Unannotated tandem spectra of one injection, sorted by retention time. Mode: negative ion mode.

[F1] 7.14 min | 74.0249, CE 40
53.6471 11
74.0249 100

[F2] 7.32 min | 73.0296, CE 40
72.9434 100
73.0297 87

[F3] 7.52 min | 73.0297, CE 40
71.6827 20
72.9434 100
73.0297 55

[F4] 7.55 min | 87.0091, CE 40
68.4292 12
87.0090 100

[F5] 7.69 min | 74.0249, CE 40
51.1556 14
67.2414 15
70.0047 15
74.0251 100

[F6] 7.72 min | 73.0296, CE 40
62.5731 56
73.0298 100

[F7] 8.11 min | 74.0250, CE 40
54.8047 2
59.9162 2
74.0250 100

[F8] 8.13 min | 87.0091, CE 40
50.7272 6
56.2948 6
77.8355 8
87.0091 100

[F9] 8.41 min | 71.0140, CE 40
59.4427 5
71.0141 100

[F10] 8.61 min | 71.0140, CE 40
66.2005 5
71.0140 100

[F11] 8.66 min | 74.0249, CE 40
74.0250 100

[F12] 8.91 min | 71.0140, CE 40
64.7180 6
71.0140 100

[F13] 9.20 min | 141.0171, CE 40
59.0138 100

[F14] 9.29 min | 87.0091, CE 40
54.3760 15
59.8915 13
60.1975 16
87.0093 100

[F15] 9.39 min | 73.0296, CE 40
58.0507 4
73.0297 100

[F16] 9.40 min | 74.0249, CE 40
52.3291 9
54.4608 7
70.6728 9
74.0250 100

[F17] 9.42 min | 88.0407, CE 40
58.7953 3
88.0408 100

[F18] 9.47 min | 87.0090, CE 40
51.8989 16
52.1664 14
54.7548 15
60.8673 17
84.4833 18
87.0089 100

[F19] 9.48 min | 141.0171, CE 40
59.0138 100

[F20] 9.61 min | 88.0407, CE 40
79.9293 1
88.0408 100

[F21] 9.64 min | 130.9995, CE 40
55.0151 34
59.0138 100
68.0693 34
85.0483 40
85.0665 44
87.0456 60

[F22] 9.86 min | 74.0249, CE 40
66.6245 4
74.0250 100

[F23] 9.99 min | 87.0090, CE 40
55.7278 32
60.4490 37
65.8519 36
67.2186 41
70.8464 38
71.9941 34
79.4128 40
87.0091 100

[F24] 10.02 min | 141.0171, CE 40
59.0138 100

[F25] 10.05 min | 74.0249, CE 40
62.0924 3
74.0250 100

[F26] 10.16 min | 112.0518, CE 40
110.0359 1
112.0518 100

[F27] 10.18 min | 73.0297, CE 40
73.0297 100

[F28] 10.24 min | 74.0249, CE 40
60.0895 1
74.0250 100

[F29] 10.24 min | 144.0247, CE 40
59.0136 48
101.0611 100

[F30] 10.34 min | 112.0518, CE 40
57.0120 1
112.0519 100

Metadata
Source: Mus musculus
Mass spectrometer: Thermo Q Exactive Plus Orbitrap
This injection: dose: 20 ng/mL; treatment: IL-4; genotype: wild type; time: 16 hours; material: bone marrow-derived macrophages; chromatography: HILIC; XBridge Amide (100 x 4.6mm, 3.5um)
Data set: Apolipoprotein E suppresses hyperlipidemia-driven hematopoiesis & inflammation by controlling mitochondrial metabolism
